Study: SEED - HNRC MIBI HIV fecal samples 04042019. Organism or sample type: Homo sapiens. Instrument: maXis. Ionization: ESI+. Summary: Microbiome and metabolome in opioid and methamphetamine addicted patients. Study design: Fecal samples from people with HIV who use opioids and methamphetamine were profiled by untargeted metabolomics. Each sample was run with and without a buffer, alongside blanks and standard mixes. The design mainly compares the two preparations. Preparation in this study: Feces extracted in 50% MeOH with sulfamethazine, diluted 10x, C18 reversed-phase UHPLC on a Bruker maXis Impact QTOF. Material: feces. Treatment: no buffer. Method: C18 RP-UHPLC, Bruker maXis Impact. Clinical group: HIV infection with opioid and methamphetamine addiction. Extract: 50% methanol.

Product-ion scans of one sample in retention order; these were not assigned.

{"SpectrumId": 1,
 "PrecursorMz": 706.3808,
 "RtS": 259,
 "Mz": [86.097,120.082,129.102,130.065,155.069,168.100,180.105,186.131,191.103,289.119,290.124,343.169,344.166,345.191,379.163,393.178,400.219,407.167,429.225,439.187,440.193,456.215,504.252,507.262,563.283,564.276,579.279,580.286,581.299,582.301,583.302,644.013,690.384,703.277,704.365,706.380],
 "intensity": [7,6,9,6,6,7,13,6,7,37,6,21,6,6,9,7,14,6,6,46,12,25,8,16,6,10,6,10,148,63,9,9,6,6,33,999]}

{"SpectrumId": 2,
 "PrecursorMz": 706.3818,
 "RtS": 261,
 "Mz": [84.042,115.077,126.094,129.102,133.088,155.070,168.103,180.103,257.127,275.174,276.133,281.120,289.116,291.167,301.144,305.185,372.236,378.151,404.218,439.191,456.212,470.262,546.259,581.300,582.301,593.307,595.352,596.355,644.006,703.367,704.361,706.382],
 "intensity": [25,25,37,55,31,22,60,68,22,39,28,23,41,22,23,37,46,23,39,58,41,75,29,152,67,22,59,33,33,47,46,999]}

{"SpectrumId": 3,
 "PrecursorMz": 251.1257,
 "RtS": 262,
 "Mz": [105.070,134.046,140.030,165.022,167.032,182.050,183.050,194.050],
 "intensity": [37,347,35,205,40,999,64,72]}

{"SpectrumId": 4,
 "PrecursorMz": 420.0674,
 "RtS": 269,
 "Mz": [120.045,121.029,124.994,126.091,149.095,162.091,166.087,168.986,170.991,215.069,227.145,245.154,288.027,289.030,290.024,295.147,312.162,334.031,335.034,336.028,337.034,345.179,418.218,418.331,420.066],
 "intensity": [23,31,22,41,16,21,18,50,21,19,23,17,376,106,130,31,16,999,200,465,63,23,17,19,60]}

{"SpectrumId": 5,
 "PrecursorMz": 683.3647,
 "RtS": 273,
 "Mz": [126.092,168.102,176.107,180.102,194.118,195.122,204.103,220.098,222.111,232.097,248.090,250.109,266.103,267.108,268.117,293.188,303.171,304.177,319.202,320.205,329.187,330.188,333.183,335.193,343.166,345.179,375.194,391.186,392.188,393.201,470.270,494.272,546.263,595.349,596.346,631.346],
 "intensity": [82,37,51,38,344,49,147,79,25,72,29,52,999,186,95,87,312,76,182,67,49,26,32,24,27,32,39,145,49,25,55,25,36,38,33,40]}

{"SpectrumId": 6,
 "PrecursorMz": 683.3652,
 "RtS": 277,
 "Mz": [120.081,126.091,168.101,176.108,178.087,180.106,192.102,194.119,195.121,204.103,205.105,220.098,221.100,222.112,248.092,250.103,266.103,267.107,268.113,293.186,301.155,301.194,303.171,304.176,319.202,320.204,329.186,330.188,345.178,389.176,391.186,392.193,470.267,595.350,596.353,609.371],
 "intensity": [22,33,60,28,51,34,16,350,56,126,18,113,16,19,19,20,999,169,53,46,32,20,172,37,219,59,28,19,48,16,105,25,56,39,37,17]}

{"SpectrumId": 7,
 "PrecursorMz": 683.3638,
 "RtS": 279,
 "Mz": [126.091,166.087,168.103,176.110,180.101,192.102,194.118,204.100,220.099,222.115,231.094,232.108,247.141,264.084,266.104,267.107,268.116,285.158,289.127,293.185,294.189,303.167,304.173,319.201,329.183,345.184,391.186,393.209,438.207,470.261,471.264,557.273,563.289,584.001,595.348,681.318],
 "intensity": [99,49,160,52,150,71,350,86,120,56,55,45,42,64,999,119,113,43,44,93,47,164,43,252,51,50,166,44,58,115,46,54,65,50,91,61]}

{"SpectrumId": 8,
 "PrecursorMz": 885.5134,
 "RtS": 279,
 "Mz": [129.103,141.057,155.072,180.100,289.157,315.176,331.164,343.167,344.169,456.248,466.234,467.240,468.252,469.252,470.248,581.337,591.320,593.244,593.336,594.342,595.344,596.359,638.293,758.419,759.430,760.432,761.433,762.440,763.420,883.499,885.512],
 "intensity": [63,37,26,117,46,34,44,335,62,58,61,33,384,157,45,75,53,33,293,127,93,45,30,42,26,317,155,59,30,266,999]}

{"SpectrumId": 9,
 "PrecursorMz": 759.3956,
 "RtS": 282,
 "Mz": [120.081,126.091,136.074,180.104,210.126,213.118,252.138,268.135,270.150,271.152,280.135,281.139,289.157,291.102,303.171,304.177,324.121,325.125,335.208,342.134,345.181,377.223,395.233,396.239,405.217,467.222,470.266,471.265,489.279,572.310,595.347,596.352,597.345,617.330,699.328,741.399],
 "intensity": [35,54,40,135,43,28,137,69,715,137,897,168,32,30,849,177,101,28,108,123,115,61,999,225,166,47,417,125,28,66,565,228,35,49,32,32]}

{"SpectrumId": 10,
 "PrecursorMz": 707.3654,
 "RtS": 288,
 "Mz": [150.092,168.103,290.102,291.107,292.116,343.169,344.171,345.179,379.169,397.179,417.202,421.176,439.188,440.191,456.188,457.197,458.202,470.265,471.268,504.252,522.259,546.262,564.271,565.273,580.262,581.267,582.281,583.285,593.336,595.348,596.350,671.343,689.357,690.344,705.353,707.364],
 "intensity": [19,20,99,17,42,24,17,40,17,55,37,32,119,21,24,155,22,116,23,27,31,43,82,35,44,22,344,120,17,234,92,18,33,18,33,999]}

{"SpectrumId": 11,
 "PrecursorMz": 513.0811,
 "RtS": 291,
 "Mz": [69.036,97.031,107.050,115.038,121.030,145.031,170.966,180.102,183.116,186.964,189.091,228.025,262.993,263.995,264.991,265.991,266.984,290.107,345.019,349.029,350.035,351.027,352.031,497.282,511.242,511.288],
 "intensity": [11,19,14,17,11,25,43,11,10,17,12,11,999,174,390,45,16,11,11,381,89,157,26,12,10,14]}

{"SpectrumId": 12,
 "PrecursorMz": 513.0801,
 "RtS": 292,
 "Mz": [69.034,97.028,121.101,135.116,147.120,163.042,168.103,170.966,199.112,262.993,263.996,264.990,265.994,266.986,291.131,297.182,349.031,350.033,351.025,352.031,470.266,511.319],
 "intensity": [23,26,24,24,24,28,33,21,23,999,123,267,35,26,19,23,352,74,103,21,23,27]}

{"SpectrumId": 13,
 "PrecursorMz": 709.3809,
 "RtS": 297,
 "Mz": [126.092,155.078,168.103,180.104,191.109,206.079,246.109,274.107,280.160,291.136,292.119,293.122,293.184,294.133,303.169,344.176,345.181,346.180,391.026,416.219,417.201,418.204,419.219,470.264,471.268,472.264,595.347,596.351,597.356,706.346,707.373],
 "intensity": [42,16,41,20,11,12,11,15,12,20,999,189,30,25,13,11,110,13,14,21,191,56,20,398,118,16,717,295,80,13,16]}

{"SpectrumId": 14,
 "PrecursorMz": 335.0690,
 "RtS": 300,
 "Mz": [93.035,121.028,122.033,154.990,155.995,156.985,161.094,172.117,249.031,250.031,251.030,294.106],
 "intensity": [53,999,92,416,39,222,39,41,776,57,209,61]}

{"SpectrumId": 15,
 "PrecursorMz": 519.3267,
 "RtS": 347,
 "Mz": [109.103,161.095,165.051,202.021,261.150,262.148,263.163,264.273,265.273,275.193,395.232,413.239,414.245,431.247,432.251,433.255,449.258,450.259,467.266,487.382,516.300,516.371,517.349,517.381,519.330],
 "intensity": [54,84,51,50,64,52,92,239,54,47,170,150,83,639,111,56,526,169,209,99,46,48,999,710,843]}

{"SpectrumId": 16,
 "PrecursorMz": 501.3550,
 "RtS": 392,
 "Mz": [201.163,374.226,391.244,485.323,498.357,499.371,501.355],
 "intensity": [27,26,72,33,26,192,999]}

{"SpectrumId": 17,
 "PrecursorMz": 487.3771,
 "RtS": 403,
 "Mz": [109.065,121.101,187.036,321.281,323.274,381.264,383.262,397.248,421.266,422.273,433.265,435.300,462.294,463.303,485.288,485.323,487.376],
 "intensity": [31,33,50,32,30,58,37,29,29,45,40,35,83,30,59,117,999]}

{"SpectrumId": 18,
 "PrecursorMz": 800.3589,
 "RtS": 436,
 "Mz": [121.102,126.022,149.132,161.133,163.147,175.149,189.165,201.163,202.168,208.064,215.180,233.035,234.040,235.033,243.210,262.112,274.111,288.125,302.143,314.144,319.074,320.075,321.076,321.258,322.259,339.268,340.273,356.190,382.205,464.283,465.286,466.283,538.525,782.346,783.354,784.342],
 "intensity": [29,81,32,50,27,39,35,155,56,108,120,65,28,40,33,41,32,31,44,39,169,27,70,63,29,242,49,36,32,999,316,77,27,87,67,53]}

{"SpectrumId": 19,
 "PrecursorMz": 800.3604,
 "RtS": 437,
 "Mz": [121.102,126.022,133.100,149.131,161.135,175.147,177.128,201.164,202.165,203.145,208.064,215.179,229.157,233.035,235.035,243.211,262.113,288.127,302.145,319.073,320.079,321.070,321.259,328.157,339.268,340.274,342.181,354.173,382.205,464.283,465.286,466.281,538.521,782.349,783.346,784.340],
 "intensity": [25,112,32,37,45,77,30,122,44,30,113,84,36,53,33,36,31,31,60,153,32,35,55,26,187,82,27,37,29,999,259,48,65,112,72,29]}

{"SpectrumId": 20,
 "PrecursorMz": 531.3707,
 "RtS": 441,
 "Mz": [139.112,515.374,529.354,531.376],
 "intensity": [52,70,176,999]}

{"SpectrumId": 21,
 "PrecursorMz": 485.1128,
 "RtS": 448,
 "Mz": [101.060,149.096,263.051,319.110,320.114,375.173,376.175,431.230,447.346,464.388,465.393,482.400,483.401,485.112],
 "intensity": [56,52,173,295,51,529,80,68,59,679,253,999,448,969]}

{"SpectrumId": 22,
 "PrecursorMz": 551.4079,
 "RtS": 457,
 "Mz": [159.119,191.104,192.109,523.284,549.253,551.409],
 "intensity": [54,999,137,52,64,337]}

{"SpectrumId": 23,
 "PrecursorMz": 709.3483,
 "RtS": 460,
 "Mz": [145.102,147.117,159.118,161.132,175.149,199.149,211.150,213.165,227.144,227.180,233.037,234.040,235.035,241.196,245.153,247.170,254.206,255.180,255.210,259.169,261.186,273.186,319.073,319.242,320.076,320.247,321.073,337.254,338.255,355.264,356.267,357.270,655.318,673.327,674.337,675.321],
 "intensity": [21,16,30,19,16,29,18,41,32,23,114,17,36,21,74,57,15,16,15,15,22,28,147,59,30,21,51,105,31,999,276,33,22,42,31,18]}

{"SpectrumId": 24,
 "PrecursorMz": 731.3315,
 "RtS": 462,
 "Mz": [255.018,341.055,355.259,356.268,413.268,414.270,415.275,431.274,432.281,712.588,729.445,731.331],
 "intensity": [15,45,27,20,999,231,48,58,22,11,15,803]}

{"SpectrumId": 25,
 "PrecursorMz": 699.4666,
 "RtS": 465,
 "Mz": [194.997,699.464],
 "intensity": [29,999]}

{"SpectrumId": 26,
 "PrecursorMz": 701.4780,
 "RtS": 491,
 "Mz": [86.097,89.061,184.074,188.098,699.962,701.481],
 "intensity": [43,39,69,54,39,999]}

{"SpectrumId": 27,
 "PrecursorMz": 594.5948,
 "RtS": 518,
 "Mz": [95.084,131.073,282.279,283.280,296.292,297.303,310.319,353.360,591.386,594.594],
 "intensity": [35,46,555,97,61,37,34,47,40,999]}

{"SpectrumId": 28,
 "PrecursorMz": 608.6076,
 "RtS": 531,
 "Mz": [115.087,282.279,283.284,296.296,297.300,310.312,351.298,352.298,355.063,367.374,369.312,591.588,608.609],
 "intensity": [47,275,36,391,69,64,34,30,63,63,44,70,999]}

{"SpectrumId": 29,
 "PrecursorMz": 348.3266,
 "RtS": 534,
 "Mz": [86.098,112.075,348.326],
 "intensity": [45,130,999]}

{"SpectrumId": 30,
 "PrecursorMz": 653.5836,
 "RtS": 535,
 "Mz": [84.082,85.085,129.102,130.087,147.112,184.889,284.811,603.545,653.583],
 "intensity": [185,44,300,235,186,39,39,105,999]}
